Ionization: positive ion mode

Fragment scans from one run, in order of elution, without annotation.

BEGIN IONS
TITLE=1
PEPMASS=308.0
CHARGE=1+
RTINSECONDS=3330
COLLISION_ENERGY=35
174.9 70
180.2 25
202.0 267
208.1 84
209.2 72
223.0 21
238.0 22
244.0 837
245.1 120
266.0 536
280.0 999
END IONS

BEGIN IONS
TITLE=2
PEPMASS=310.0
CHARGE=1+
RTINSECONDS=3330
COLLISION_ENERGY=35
177.1 47
180.1 26
202.1 86
204.0 182
208.2 37
209.1 62
210.2 30
239.9 27
244.1 324
245.3 90
246.1 620
247.1 76
268.0 584
282.0 999
END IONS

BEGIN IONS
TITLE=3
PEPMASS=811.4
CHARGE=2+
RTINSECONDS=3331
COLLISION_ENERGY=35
666.2 144
680.2 556
681.0 150
722.7 211
728.0 87
736.3 450
737.0 999
788.3 205
793.5 111
1065.5 62
1066.5 73
1164.5 137
1165.6 163
1222.6 59
END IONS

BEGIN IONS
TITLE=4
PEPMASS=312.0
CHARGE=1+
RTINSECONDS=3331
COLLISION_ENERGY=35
177.0 56
204.0 202
205.9 91
210.1 63
211.1 62
245.2 65
246.1 624
247.0 203
248.0 325
249.1 39
269.1 80
270.0 540
283.2 225
284.0 999
END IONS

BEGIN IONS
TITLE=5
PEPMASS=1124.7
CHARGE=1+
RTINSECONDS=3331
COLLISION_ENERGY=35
863.5 25
994.6 64
995.6 67
1037.6 37
1038.7 33
1065.6 847
1066.6 999
1095.6 31
1096.7 43
1105.8 220
1106.7 221
END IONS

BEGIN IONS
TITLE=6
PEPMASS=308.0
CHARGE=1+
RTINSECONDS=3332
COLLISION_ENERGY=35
175.1 73
180.1 29
202.0 265
208.1 68
209.1 95
223.0 23
238.0 25
244.0 835
245.1 125
266.0 506
280.0 999
END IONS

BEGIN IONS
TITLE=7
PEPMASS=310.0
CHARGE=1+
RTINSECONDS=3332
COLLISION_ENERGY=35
177.1 53
202.0 78
204.0 181
208.2 56
209.1 61
211.2 30
225.0 28
244.1 259
245.2 81
246.0 504
247.1 99
267.5 59
268.1 444
282.0 999
END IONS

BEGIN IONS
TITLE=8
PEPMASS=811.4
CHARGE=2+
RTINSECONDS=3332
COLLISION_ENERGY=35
666.3 133
680.2 571
681.0 139
722.7 117
723.5 82
736.7 999
737.4 360
788.3 160
793.6 130
801.7 72
1066.5 81
1164.6 126
1165.6 170
1222.6 82
END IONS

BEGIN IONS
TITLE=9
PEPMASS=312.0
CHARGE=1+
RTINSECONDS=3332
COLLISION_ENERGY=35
177.1 48
204.0 210
206.0 92
210.1 59
211.0 75
245.2 52
246.1 542
247.1 173
248.0 303
249.1 45
269.2 78
269.9 504
283.2 163
284.1 999
END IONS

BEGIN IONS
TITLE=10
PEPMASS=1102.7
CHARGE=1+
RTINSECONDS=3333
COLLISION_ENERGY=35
339.2 83
485.3 190
486.3 167
607.2 103
647.3 293
648.4 189
665.3 999
666.3 559
892.3 136
971.5 71
1043.4 123
1044.5 125
1083.7 196
1084.6 306
END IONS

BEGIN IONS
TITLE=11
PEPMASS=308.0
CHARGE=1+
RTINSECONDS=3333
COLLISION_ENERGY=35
175.0 77
180.1 28
202.1 301
208.1 70
209.1 91
244.1 748
245.1 113
266.0 502
280.0 999
END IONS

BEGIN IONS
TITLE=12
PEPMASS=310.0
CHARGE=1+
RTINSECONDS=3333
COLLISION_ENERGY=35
175.0 31
177.1 52
202.0 87
204.1 155
208.1 42
209.1 74
211.2 24
240.1 28
244.1 272
245.1 92
246.1 540
247.1 80
267.9 525
282.0 999
END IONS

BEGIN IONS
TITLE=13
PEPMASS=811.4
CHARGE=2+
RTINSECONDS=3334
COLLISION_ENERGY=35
665.8 81
666.6 81
680.1 457
681.0 88
723.2 96
736.6 999
737.5 173
788.2 202
793.5 96
801.7 54
1065.5 72
1164.6 142
1165.6 105
1221.6 49
END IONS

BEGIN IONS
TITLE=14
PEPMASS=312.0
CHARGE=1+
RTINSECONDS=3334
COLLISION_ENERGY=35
177.1 57
204.0 212
206.0 112
210.2 57
211.1 62
245.2 58
246.1 601
247.1 182
248.1 290
249.1 41
269.2 46
270.0 560
283.2 206
284.0 999
END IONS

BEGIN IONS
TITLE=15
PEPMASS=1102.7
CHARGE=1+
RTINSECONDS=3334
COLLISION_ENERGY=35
485.3 188
486.2 132
607.3 84
647.3 246
648.3 133
665.3 999
666.3 295
891.6 73
892.4 76
970.4 47
1043.4 171
1044.5 80
1083.6 222
1084.6 217
END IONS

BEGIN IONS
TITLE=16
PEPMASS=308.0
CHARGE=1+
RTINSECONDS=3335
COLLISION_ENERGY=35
175.0 77
180.2 37
202.0 297
208.2 74
209.1 72
216.1 33
222.9 36
238.0 27
244.0 818
245.1 104
266.0 552
280.1 999
END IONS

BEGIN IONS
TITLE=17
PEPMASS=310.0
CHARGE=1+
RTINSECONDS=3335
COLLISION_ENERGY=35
177.1 39
202.0 103
204.0 217
208.2 57
209.2 47
210.1 28
211.2 32
240.1 34
244.0 351
245.2 74
246.1 602
247.1 74
267.9 480
282.0 999
END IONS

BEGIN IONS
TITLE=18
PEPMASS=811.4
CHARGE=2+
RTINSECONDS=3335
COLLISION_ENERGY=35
666.1 172
680.1 650
681.0 126
722.7 188
728.1 82
736.3 591
737.0 999
788.2 217
789.0 68
793.2 92
1065.5 77
1164.6 142
1165.5 145
1222.7 86
END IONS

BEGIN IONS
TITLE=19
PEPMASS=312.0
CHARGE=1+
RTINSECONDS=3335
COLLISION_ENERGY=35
177.1 75
179.0 25
204.0 199
206.0 70
209.2 39
210.1 83
211.2 64
246.0 643
247.1 126
248.1 341
249.1 43
269.9 611
283.1 100
284.0 999
END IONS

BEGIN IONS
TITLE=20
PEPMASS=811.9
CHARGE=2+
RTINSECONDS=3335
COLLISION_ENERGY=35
666.3 116
680.3 460
681.0 214
723.1 123
736.8 999
737.5 466
788.6 296
793.8 105
802.2 66
1066.5 67
1164.7 93
1165.6 171
1166.6 76
1222.6 78
END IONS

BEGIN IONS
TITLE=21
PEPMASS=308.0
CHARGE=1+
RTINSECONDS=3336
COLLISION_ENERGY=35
175.1 93
180.1 29
202.1 298
208.1 78
209.2 86
216.1 22
238.0 29
244.0 814
245.2 128
265.9 512
280.0 999
END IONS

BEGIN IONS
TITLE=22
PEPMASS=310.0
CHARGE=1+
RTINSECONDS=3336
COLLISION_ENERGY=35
177.0 58
202.0 81
204.0 142
208.1 43
209.1 59
210.2 34
211.2 32
240.0 34
244.0 252
245.0 50
246.0 578
247.1 61
267.9 531
282.0 999
END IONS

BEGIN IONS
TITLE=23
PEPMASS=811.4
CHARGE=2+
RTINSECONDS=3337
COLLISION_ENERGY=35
666.5 93
679.8 257
680.5 269
722.4 78
723.1 80
736.6 999
737.4 185
788.1 159
793.2 67
794.0 66
1065.5 68
1164.6 147
1165.6 144
1221.6 71
END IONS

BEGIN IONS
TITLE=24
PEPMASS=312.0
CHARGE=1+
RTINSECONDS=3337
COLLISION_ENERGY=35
177.0 57
204.0 215
206.0 77
209.2 34
210.1 65
211.1 61
245.2 70
246.1 553
247.1 167
248.0 299
249.1 51
269.9 654
283.3 259
284.1 999
END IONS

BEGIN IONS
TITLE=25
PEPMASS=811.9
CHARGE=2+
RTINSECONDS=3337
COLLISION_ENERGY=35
666.4 105
667.1 88
680.3 515
681.1 301
722.8 143
723.5 79
736.8 999
737.5 639
788.6 310
794.1 138
802.2 96
1066.5 96
1165.6 206
1222.6 84
END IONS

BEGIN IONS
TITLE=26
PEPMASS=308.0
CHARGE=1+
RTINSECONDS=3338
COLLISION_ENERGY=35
175.0 81
180.2 44
202.1 312
208.1 71
209.2 110
216.1 23
238.0 25
244.1 908
245.1 140
266.0 581
280.0 999
END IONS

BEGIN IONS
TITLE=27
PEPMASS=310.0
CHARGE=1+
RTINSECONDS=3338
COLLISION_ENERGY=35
177.1 58
180.1 27
202.1 92
204.0 168
208.1 52
209.2 75
211.2 28
240.1 24
244.0 252
245.3 43
246.0 544
247.1 88
268.0 541
282.0 999
END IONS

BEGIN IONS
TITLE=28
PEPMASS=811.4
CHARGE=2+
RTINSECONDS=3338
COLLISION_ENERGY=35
666.4 160
680.3 593
681.0 156
722.9 139
736.7 999
737.3 225
788.3 231
789.2 75
793.7 112
1066.5 60
1164.5 94
1165.6 159
1166.7 63
1222.6 90
END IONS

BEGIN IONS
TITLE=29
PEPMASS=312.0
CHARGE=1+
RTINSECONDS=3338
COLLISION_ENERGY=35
177.1 51
204.0 199
206.1 113
210.1 74
211.2 66
245.4 98
246.1 614
247.1 217
248.1 290
249.1 37
269.0 77
269.9 607
283.2 244
284.1 999
END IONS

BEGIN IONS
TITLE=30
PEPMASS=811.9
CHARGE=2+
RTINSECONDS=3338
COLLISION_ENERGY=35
666.5 122
680.2 474
681.0 217
722.9 143
736.8 999
737.5 479
788.6 232
793.8 112
802.3 73
1066.5 93
1164.6 83
1165.6 193
1166.6 69
1222.6 101
END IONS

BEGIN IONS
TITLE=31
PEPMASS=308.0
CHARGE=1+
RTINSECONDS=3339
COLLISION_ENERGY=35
175.0 82
180.1 35
202.1 287
208.1 69
209.1 93
223.0 24
238.0 24
244.0 852
245.1 124
265.9 550
280.0 999
END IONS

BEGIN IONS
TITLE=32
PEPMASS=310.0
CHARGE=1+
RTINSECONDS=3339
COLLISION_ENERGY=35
177.1 58
202.0 82
204.0 204
208.1 57
209.1 54
210.1 36
240.0 34
244.1 288
245.3 81
246.1 547
247.1 70
268.0 531
281.3 76
282.0 999
END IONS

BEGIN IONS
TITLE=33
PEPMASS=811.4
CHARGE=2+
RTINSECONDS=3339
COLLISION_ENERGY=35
666.1 170
680.1 644
681.0 114
722.7 116
736.3 580
737.0 999
788.2 215
793.7 109
1065.5 89
1066.5 67
1164.5 181
1165.5 148
1221.6 82
1222.6 59
END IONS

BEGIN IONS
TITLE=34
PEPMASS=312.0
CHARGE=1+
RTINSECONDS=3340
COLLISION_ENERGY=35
177.1 53
204.0 182
206.1 90
209.2 38
210.1 66
211.2 75
245.3 65
246.1 544
247.2 180
248.1 267
269.1 61
270.1 535
283.0 144
284.0 999
END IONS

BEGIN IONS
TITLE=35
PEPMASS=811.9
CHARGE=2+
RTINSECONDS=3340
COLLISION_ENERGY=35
666.2 97
680.4 487
722.7 81
723.4 63
737.0 999
738.0 57
788.5 177
793.7 50
802.2 74
1066.5 64
1164.6 54
1165.6 161
1166.6 49
1222.6 46
END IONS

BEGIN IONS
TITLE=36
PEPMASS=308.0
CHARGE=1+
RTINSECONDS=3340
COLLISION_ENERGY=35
175.1 69
180.0 27
202.0 275
208.1 82
209.1 76
238.1 26
244.1 840
245.1 126
266.0 548
280.0 999
END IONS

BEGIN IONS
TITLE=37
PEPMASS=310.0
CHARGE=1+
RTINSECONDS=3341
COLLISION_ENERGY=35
175.1 36
177.1 58
202.0 94
204.1 185
208.1 45
209.1 67
211.1 28
239.9 33
244.1 298
245.1 61
246.1 596
247.1 86
267.9 578
282.0 999
END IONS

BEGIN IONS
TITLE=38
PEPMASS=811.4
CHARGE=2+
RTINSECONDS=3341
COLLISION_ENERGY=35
666.1 134
679.9 360
680.6 477
722.6 172
736.4 697
737.0 999
788.1 287
788.9 71
793.3 99
801.8 68
1065.5 97
1164.6 202
1165.6 148
1221.7 72
END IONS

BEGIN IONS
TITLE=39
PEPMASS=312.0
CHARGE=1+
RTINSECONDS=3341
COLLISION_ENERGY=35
177.0 65
204.0 182
206.1 101
209.2 37
210.1 57
211.2 61
245.1 55
246.1 601
247.1 188
248.1 320
249.0 36
269.9 637
283.2 143
284.1 999
END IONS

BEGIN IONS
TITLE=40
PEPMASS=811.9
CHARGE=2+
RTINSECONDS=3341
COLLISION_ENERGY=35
666.4 82
679.9 102
680.6 458
722.8 99
723.6 68
736.9 999
737.6 382
788.4 131
789.1 113
793.7 86
1066.5 79
1164.6 74
1165.6 160
1166.6 70
END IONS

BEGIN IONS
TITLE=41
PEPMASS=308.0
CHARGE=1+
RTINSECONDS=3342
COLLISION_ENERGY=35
175.0 73
180.2 34
202.0 267
208.1 59
209.1 88
238.1 29
244.1 823
245.2 131
266.0 506
280.0 999
END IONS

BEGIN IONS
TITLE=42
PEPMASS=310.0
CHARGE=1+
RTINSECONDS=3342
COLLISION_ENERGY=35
175.0 29
177.0 47
202.0 101
204.0 200
208.1 44
209.1 53
210.1 36
211.0 31
244.1 273
245.1 76
246.1 555
247.1 74
267.9 525
282.0 999
END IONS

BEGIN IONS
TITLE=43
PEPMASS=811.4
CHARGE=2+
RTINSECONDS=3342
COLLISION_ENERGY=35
665.7 70
666.6 151
680.3 541
681.0 128
723.0 159
736.8 999
737.5 287
788.5 182
793.5 85
794.4 62
1066.5 98
1164.6 80
1165.6 172
1222.6 91
END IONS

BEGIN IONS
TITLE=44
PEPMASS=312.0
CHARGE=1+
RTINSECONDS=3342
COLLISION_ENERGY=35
177.1 66
204.0 239
206.0 87
210.2 85
211.2 67
227.1 34
242.1 36
246.0 633
247.1 135
248.1 286
269.5 136
270.1 462
283.0 78
284.0 999
END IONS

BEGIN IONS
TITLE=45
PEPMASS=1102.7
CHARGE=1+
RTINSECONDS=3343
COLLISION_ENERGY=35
339.2 66
485.3 264
486.3 206
607.3 121
647.3 297
648.3 159
665.3 999
666.3 554
891.5 66
892.4 104
1043.4 118
1044.4 184
1083.5 190
1084.6 340
END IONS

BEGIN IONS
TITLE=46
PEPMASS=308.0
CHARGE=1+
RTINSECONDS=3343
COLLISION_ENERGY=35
175.0 70
202.1 289
208.2 58
209.1 86
244.0 800
245.1 123
266.0 497
280.1 999
END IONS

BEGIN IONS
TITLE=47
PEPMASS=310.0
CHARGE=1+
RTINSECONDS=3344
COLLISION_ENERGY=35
176.9 61
202.1 100
204.0 169
208.1 43
209.2 52
210.2 31
211.1 27
224.9 32
244.0 302
245.0 97
246.0 505
247.0 72
267.9 519
282.0 999
END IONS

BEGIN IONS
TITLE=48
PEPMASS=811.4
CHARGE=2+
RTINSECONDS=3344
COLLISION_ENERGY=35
666.5 124
679.8 243
680.5 463
722.6 134
736.3 397
737.0 999
787.9 71
788.6 196
793.2 74
793.9 66
1066.5 67
1164.6 149
1165.5 154
1222.6 104
END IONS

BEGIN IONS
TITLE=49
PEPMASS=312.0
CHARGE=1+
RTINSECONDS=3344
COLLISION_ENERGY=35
177.1 60
179.1 35
204.1 209
206.0 92
210.1 61
211.2 81
242.0 38
246.1 622
247.1 137
248.1 380
249.2 55
269.9 574
283.1 124
284.1 999
END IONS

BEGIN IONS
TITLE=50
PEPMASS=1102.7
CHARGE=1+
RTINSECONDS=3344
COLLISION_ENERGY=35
339.2 64
485.2 217
486.2 145
607.4 124
647.3 354
648.3 162
665.3 999
666.4 603
891.5 67
892.5 96
1043.5 137
1044.5 166
1083.6 214
1084.7 327
END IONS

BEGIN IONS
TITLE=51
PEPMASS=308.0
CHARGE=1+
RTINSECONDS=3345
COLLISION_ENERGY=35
175.0 87
180.1 37
202.0 268
208.1 73
209.2 94
216.1 32
222.9 27
238.0 27
244.0 914
245.1 130
266.0 554
280.0 999
END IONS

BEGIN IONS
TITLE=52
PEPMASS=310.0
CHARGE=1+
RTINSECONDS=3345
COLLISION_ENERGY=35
175.1 32
177.0 57
202.0 84
204.0 173
208.2 38
209.1 58
211.2 27
240.1 23
244.1 250
245.2 58
246.1 487
247.1 61
267.9 476
282.0 999
END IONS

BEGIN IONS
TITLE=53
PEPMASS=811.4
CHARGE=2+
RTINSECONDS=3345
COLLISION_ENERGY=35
666.6 162
679.8 164
680.5 477
722.8 125
728.0 81
736.3 279
737.0 999
788.2 208
789.0 70
793.2 63
1066.5 61
1164.5 117
1165.6 174
1222.6 77
END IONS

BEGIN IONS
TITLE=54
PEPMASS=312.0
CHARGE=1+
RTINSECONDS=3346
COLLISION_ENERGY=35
177.1 54
204.1 162
206.1 100
209.0 37
210.1 50
211.2 60
245.4 56
246.0 551
247.0 154
248.1 297
249.2 53
269.9 558
283.2 100
284.0 999
END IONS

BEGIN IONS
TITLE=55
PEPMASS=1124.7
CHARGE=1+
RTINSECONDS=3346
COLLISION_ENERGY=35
863.5 30
898.6 21
994.6 65
995.7 88
1037.8 35
1038.7 33
1065.7 915
1066.6 999
1095.6 35
1096.7 45
1105.7 210
1106.7 256
END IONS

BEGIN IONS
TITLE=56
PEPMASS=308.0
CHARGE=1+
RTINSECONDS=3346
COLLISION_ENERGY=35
175.1 92
180.1 33
202.0 329
208.1 70
209.1 97
216.1 24
223.0 29
238.1 25
244.1 872
245.1 125
265.9 470
280.0 999
END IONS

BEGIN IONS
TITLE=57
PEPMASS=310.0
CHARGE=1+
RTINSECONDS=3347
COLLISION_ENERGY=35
177.1 45
202.0 79
204.0 185
208.1 29
209.1 65
210.2 32
211.2 30
239.8 35
244.1 304
245.0 44
246.1 595
247.1 80
268.0 524
282.0 999
END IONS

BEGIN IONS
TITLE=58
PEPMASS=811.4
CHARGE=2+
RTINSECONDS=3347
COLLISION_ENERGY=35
665.8 80
666.5 130
680.1 788
681.0 148
722.7 196
727.7 76
736.3 888
737.0 999
788.1 260
793.3 130
1065.5 105
1164.5 235
1165.6 187
1221.6 85
END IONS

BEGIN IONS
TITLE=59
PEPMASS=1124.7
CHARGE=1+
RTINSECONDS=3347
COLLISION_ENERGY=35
863.6 23
898.6 22
994.7 76
995.6 62
1037.6 33
1038.7 41
1065.7 999
1066.6 899
1095.6 26
1096.7 33
1105.7 227
1106.7 236
END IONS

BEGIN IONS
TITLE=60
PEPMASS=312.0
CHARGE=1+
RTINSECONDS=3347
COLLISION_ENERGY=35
177.0 71
204.0 198
206.0 95
209.1 42
210.1 66
211.2 51
245.3 43
246.1 599
247.1 139
248.1 345
269.1 54
270.0 539
283.0 112
284.0 999
END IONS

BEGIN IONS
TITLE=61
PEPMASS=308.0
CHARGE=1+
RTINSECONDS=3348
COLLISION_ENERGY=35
175.1 85
180.2 31
202.0 282
208.1 71
209.2 80
223.1 29
238.0 26
244.0 816
245.1 129
265.9 547
280.0 999
END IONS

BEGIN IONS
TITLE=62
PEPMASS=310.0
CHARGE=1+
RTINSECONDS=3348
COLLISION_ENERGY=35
177.0 41
202.1 76
204.1 186
208.2 48
209.1 65
211.2 37
225.0 31
240.0 30
244.1 273
245.2 59
246.1 541
247.1 72
267.9 527
282.0 999
END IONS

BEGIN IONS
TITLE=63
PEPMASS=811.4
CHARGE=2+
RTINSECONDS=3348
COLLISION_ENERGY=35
666.2 128
680.1 455
680.9 102
722.4 74
723.0 72
736.6 999
737.6 236
787.9 99
788.7 100
793.6 80
1065.5 62
1164.7 153
1165.6 109
1221.6 59
END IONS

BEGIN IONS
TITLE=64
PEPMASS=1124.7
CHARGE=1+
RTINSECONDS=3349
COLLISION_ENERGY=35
863.6 22
864.6 25
994.6 34
995.7 55
1038.7 30
1062.6 20
1065.7 467
1066.7 999
1096.7 34
1105.7 112
1106.7 234
END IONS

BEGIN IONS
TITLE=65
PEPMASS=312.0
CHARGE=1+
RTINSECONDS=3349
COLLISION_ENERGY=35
177.1 57
203.9 218
206.0 90
209.2 43
210.1 43
211.2 76
245.1 40
246.1 608
247.0 162
248.0 331
269.1 50
269.9 513
283.1 195
284.0 999
END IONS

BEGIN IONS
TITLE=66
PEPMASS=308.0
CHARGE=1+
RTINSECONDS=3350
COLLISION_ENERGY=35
175.0 89
180.1 32
202.1 298
208.0 69
209.0 98
238.0 28
244.1 926
245.1 114
265.9 567
280.0 999
END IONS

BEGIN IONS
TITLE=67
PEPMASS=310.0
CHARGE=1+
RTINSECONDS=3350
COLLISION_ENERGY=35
177.0 60
202.0 108
204.0 199
208.1 55
209.1 58
210.1 40
211.1 33
244.0 312
245.2 86
246.1 531
247.2 83
268.0 545
281.1 61
282.0 999
END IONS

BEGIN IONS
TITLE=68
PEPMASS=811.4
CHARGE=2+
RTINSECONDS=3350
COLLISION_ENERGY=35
666.2 122
680.2 534
681.0 178
722.8 119
728.3 54
736.7 999
737.5 251
788.4 192
793.2 49
1066.5 61
1164.5 79
1165.6 191
1166.7 63
1222.7 59
END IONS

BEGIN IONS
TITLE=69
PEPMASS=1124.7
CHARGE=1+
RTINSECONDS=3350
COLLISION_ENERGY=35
863.5 23
864.5 27
994.6 73
995.6 65
1037.8 35
1038.7 36
1065.7 961
1066.6 999
1067.6 21
1095.7 42
1096.7 39
1105.7 214
1106.7 225
END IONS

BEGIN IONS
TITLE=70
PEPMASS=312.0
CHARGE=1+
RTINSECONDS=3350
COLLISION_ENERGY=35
177.0 72
204.0 182
205.9 92
209.2 43
210.2 54
211.2 84
246.0 649
247.0 142
248.0 284
249.0 36
269.1 33
270.0 526
283.2 108
284.1 999
END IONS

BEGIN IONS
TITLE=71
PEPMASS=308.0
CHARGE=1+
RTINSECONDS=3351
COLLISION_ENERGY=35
175.1 107
180.1 35
202.0 263
208.2 69
209.1 75
223.0 26
238.1 23
244.0 825
245.0 101
266.0 519
280.0 999
END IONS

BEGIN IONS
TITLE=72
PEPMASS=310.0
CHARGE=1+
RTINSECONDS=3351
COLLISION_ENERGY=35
175.2 29
177.1 54
202.0 79
204.0 184
208.1 51
209.2 45
211.2 22
225.1 26
240.1 23
244.0 312
245.9 549
247.1 64
267.9 518
282.0 999
END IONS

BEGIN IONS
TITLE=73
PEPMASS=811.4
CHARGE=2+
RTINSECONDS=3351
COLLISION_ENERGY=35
666.1 118
679.9 319
680.5 257
722.5 79
723.2 72
727.7 56
736.6 999
737.4 108
788.1 186
793.4 62
1065.5 77
1164.6 175
1165.6 101
1221.6 60
END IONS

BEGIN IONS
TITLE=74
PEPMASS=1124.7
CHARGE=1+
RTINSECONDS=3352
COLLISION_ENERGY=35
864.5 22
994.6 71
995.7 79
1037.7 35
1038.7 39
1065.7 851
1066.6 999
1095.6 26
1096.8 34
1105.7 189
1106.6 270
END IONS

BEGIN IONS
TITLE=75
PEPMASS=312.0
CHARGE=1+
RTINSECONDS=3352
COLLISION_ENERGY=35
177.1 62
204.0 204
206.0 108
209.1 37
210.1 62
211.2 49
245.1 41
246.1 609
247.1 162
248.1 343
249.1 41
269.8 588
283.2 166
284.0 999
END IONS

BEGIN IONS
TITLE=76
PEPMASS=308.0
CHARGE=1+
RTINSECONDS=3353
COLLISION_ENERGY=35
175.0 70
180.1 24
202.0 277
208.1 63
209.1 77
216.1 21
238.0 29
244.1 832
245.1 116
266.0 522
280.0 999
END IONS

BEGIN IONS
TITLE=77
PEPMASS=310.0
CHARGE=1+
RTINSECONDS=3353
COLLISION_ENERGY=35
177.0 48
202.1 98
204.0 167
208.1 52
209.1 76
211.2 33
225.0 36
244.0 291
245.2 106
246.0 561
247.2 72
268.0 547
281.4 80
282.0 999
END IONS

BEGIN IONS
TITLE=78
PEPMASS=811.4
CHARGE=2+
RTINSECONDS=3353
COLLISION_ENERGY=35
666.1 160
680.1 670
681.0 129
722.7 169
736.3 620
737.0 999
788.2 250
793.5 90
801.8 89
1065.4 80
1164.5 176
1165.5 181
1221.7 93
1222.7 72
END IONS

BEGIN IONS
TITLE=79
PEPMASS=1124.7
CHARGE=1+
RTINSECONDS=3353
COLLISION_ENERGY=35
863.4 21
994.6 56
995.6 63
1038.6 38
1065.7 759
1066.7 999
1095.7 36
1096.7 38
1105.7 164
1106.7 230
END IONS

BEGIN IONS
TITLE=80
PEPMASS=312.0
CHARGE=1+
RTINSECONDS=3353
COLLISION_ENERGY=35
177.1 73
204.0 221
206.0 108
210.1 75
211.1 67
245.1 47
246.1 657
247.1 202
248.1 309
249.2 57
269.1 64
270.0 581
283.2 247
284.1 999
END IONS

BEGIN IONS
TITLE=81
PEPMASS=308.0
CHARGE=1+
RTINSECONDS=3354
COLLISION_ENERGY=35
175.0 77
180.2 36
202.0 270
208.1 71
209.2 92
216.0 25
222.9 25
238.1 24
244.0 901
245.1 131
265.9 553
280.0 999
END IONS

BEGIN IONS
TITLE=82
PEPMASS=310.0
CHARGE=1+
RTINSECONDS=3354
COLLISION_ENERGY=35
177.1 45
202.0 94
204.0 168
208.2 41
209.1 60
210.2 27
211.2 27
225.1 28
244.1 260
245.2 68
246.1 565
247.2 85
268.0 487
282.0 999
END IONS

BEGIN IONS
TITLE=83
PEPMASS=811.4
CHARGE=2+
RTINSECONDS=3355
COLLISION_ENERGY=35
666.1 111
680.1 475
681.0 96
722.7 96
736.6 999
737.5 197
788.1 192
789.1 53
793.2 75
1065.5 70
1066.5 45
1164.6 152
1165.6 116
1221.6 60
END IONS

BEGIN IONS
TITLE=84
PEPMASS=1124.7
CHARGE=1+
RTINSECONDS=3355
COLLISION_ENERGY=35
863.5 25
994.6 69
995.7 66
1037.7 29
1038.7 35
1065.7 999
1066.7 849
1095.6 37
1096.8 32
1105.7 237
1106.6 211
END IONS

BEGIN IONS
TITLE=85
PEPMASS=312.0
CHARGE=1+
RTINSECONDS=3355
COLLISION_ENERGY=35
177.0 68
179.1 35
204.0 207
206.0 102
210.2 56
211.2 50
242.0 39
246.0 593
247.1 154
248.1 323
249.2 49
270.0 628
283.0 95
284.0 999
END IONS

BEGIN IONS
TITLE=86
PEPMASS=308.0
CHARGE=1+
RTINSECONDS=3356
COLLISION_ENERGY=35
175.1 105
180.2 32
202.0 297
208.1 93
209.1 112
216.1 21
238.1 32
244.1 895
245.2 126
265.9 551
280.0 999
END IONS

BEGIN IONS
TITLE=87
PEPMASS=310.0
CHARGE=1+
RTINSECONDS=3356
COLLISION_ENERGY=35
175.0 31
177.0 51
202.1 69
204.0 185
208.1 41
209.1 53
210.1 31
211.1 33
244.1 292
245.0 55
246.0 569
247.0 76
267.9 573
282.0 999
END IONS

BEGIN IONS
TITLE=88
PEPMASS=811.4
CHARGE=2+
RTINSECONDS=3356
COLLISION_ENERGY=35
666.1 128
679.9 321
680.6 305
723.1 99
736.6 999
737.5 239
787.8 96
788.5 155
793.1 66
794.0 81
1065.5 75
1164.5 164
1165.6 112
1221.6 83
END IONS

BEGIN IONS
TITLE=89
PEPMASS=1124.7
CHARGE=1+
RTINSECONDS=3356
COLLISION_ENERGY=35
863.5 24
994.5 67
995.7 79
1037.7 29
1038.7 42
1065.7 873
1066.7 999
1095.7 26
1096.8 39
1105.7 175
1106.7 249
END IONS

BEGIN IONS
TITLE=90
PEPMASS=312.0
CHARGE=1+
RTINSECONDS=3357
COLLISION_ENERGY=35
177.1 54
204.0 170
205.5 40
206.1 81
210.0 69
211.0 47
245.2 60
246.1 511
247.1 185
248.1 282
249.1 51
270.1 494
283.2 135
284.0 999
END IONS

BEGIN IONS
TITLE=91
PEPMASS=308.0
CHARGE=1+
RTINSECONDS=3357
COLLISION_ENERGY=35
175.1 82
180.1 29
202.0 309
208.1 77
209.2 99
216.1 25
223.1 26
237.9 40
244.1 950
245.0 121
266.0 560
280.1 999
END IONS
